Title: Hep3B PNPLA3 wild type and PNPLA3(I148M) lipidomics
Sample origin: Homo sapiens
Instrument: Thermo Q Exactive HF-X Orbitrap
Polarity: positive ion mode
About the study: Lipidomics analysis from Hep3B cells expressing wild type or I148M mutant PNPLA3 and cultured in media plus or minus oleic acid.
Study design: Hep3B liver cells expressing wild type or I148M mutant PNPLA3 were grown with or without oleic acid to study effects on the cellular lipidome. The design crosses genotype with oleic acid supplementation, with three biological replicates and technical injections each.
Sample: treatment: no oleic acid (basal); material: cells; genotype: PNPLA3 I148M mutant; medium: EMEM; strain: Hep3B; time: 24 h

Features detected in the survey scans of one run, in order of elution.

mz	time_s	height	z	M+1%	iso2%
836.7321	1163	1.2e6	1	74	-
628.4991	1163	1.1e6	-	-	-
649.5188	1163	9.5e5	-	-	-
508.4440	1163	6.9e5	-	-	-
915.6832	1164	5.7e6	1	61	-
950.7785	1164	4.6e6	1	72	-
785.6624	1164	4.5e6	1	57	24
1459.0357	1164	3.4e6	1	96	44
495.4403	1164	1.4e6	-	-	-
509.4565	1164	1.4e6	-	-	-
802.6386	1164	1.2e6	-	-	-
1657.4294	1164	1.1e6	1	80	71
563.5026	1164	1.1e6	-	-	-
481.4249	1164	1.1e6	-	-	-
1747.4702	1164	1.0e6	1	93	-
902.6315	1164	1.0e6	1	55	-
886.9804	1164	8.1e5	-	-	-
1695.4396	1164	7.8e5	1	140	72
790.5885	1164	7.1e5	-	-	-
391.2835	1164	7.1e5	-	-	-
1608.4152	1164	6.8e5	-	-	-
1006.8653	1164	6.6e5	-	-	-
1442.0042	1164	6.1e5	-	-	-
1671.4366	1164	6.0e5	-	-	-
1709.4451	1164	6.0e5	-	-	-
873.6929	1165	8.0e6	1	60	-
889.6667	1165	3.8e6	1	62	-
523.4719	1165	3.4e6	1	41	-
936.7959	1165	2.2e6	1	55	26
1772.4758	1165	1.4e6	1	77	48
621.4875	1165	1.3e6	1	47	-
925.7725	1165	1.2e6	-	-	-
912.7683	1165	1.2e6	-	-	-
595.4719	1165	9.8e5	-	-	-
895.6538	1165	9.5e5	-	-	-
1721.4576	1165	9.4e5	1	127	71
1267.1357	1165	8.2e5	-	-	-
1683.4430	1165	8.2e5	1	108	105
759.6426	1165	8.2e5	-	-	-
1797.4902	1165	8.0e5	1	156	-
878.7284	1165	7.8e5	-	-	-
275.2771	1165	7.1e5	-	-	-
512.3004	1165	6.8e5	-	-	-
223.6902	1165	6.3e5	-	-	-
223.6845	1165	6.2e5	-	-	-
507.4405	1166	1.7e6	-	-	-
623.5028	1166	1.4e6	-	-	-
533.4560	1166	9.7e5	-	-	-
679.6339	1166	6.9e5	-	-	-
527.4343	1166	6.7e5	-	-	-
703.6254	1167	5.7e6	-	-	-
658.5956	1167	1.4e6	-	-	-
778.7642	1167	1.4e6	1	61	-
804.7796	1167	1.1e6	-	-	-
703.6544	1167	9.9e5	-	-	-
863.7530	1167	8.4e5	-	-	-
876.8004	1167	6.8e5	-	-	-
1710.4624	1167	6.7e5	-	-	-
839.6984	1167	6.4e5	-	-	-
903.8192	1167	6.1e5	-	-	-
969.8358	1167	2.4e6	-	-	-
958.7845	1167	8.3e5	-	-	-
204.0976	1167	6.1e5	-	-	-
746.6575	1168	3.0e6	1	31	-
1022.8159	1168	2.5e6	1	74	31
1000.8999	1168	8.4e5	-	-	-
726.6905	1168	7.7e5	-	-	-
468.3894	1168	7.5e5	-	-	-
951.7403	1169	3.5e6	1	68	23
967.7140	1169	1.4e6	1	68	49
853.6668	1169	1.2e6	-	-	-
920.8146	1169	1.2e6	-	-	-
913.7253	1169	1.2e6	1	58	-
1548.3882	1169	1.0e6	1	103	-
1002.8119	1169	9.1e5	-	-	-
1368.9891	1169	8.9e5	1	86	-
1485.0520	1169	8.7e5	1	67	-
452.3942	1169	8.3e5	-	-	-
1005.8552	1169	7.8e5	-	-	-
996.8008	1170	6.3e6	1	77	-
369.3512	1170	4.3e6	1	32	-
837.6936	1170	3.4e6	1	49	-
1565.4136	1170	2.8e6	1	89	55
863.7096	1170	1.9e6	1	74	-
682.6135	1170	1.7e6	-	-	-
887.7101	1170	1.0e6	1	72	-
504.0402	1170	7.4e5	-	-	-
995.8490	1170	6.1e5	-	-	-
888.7649	1171	1.0e6	-	-	-
516.5136	1171	8.8e5	-	-	-
1377.9810	1171	8.2e5	-	-	-
1395.0059	1172	4.0e6	1	86	43
970.7848	1172	2.8e6	1	90	-
968.9175	1172	2.1e6	1	86	35
951.8829	1172	1.9e6	1	63	-
1403.9960	1172	1.6e6	1	83	48
704.6294	1172	1.5e6	-	-	-
759.6727	1172	1.3e6	-	-	-
931.9150	1172	9.4e5	1	72	-
854.6716	1172	6.5e5	-	-	-
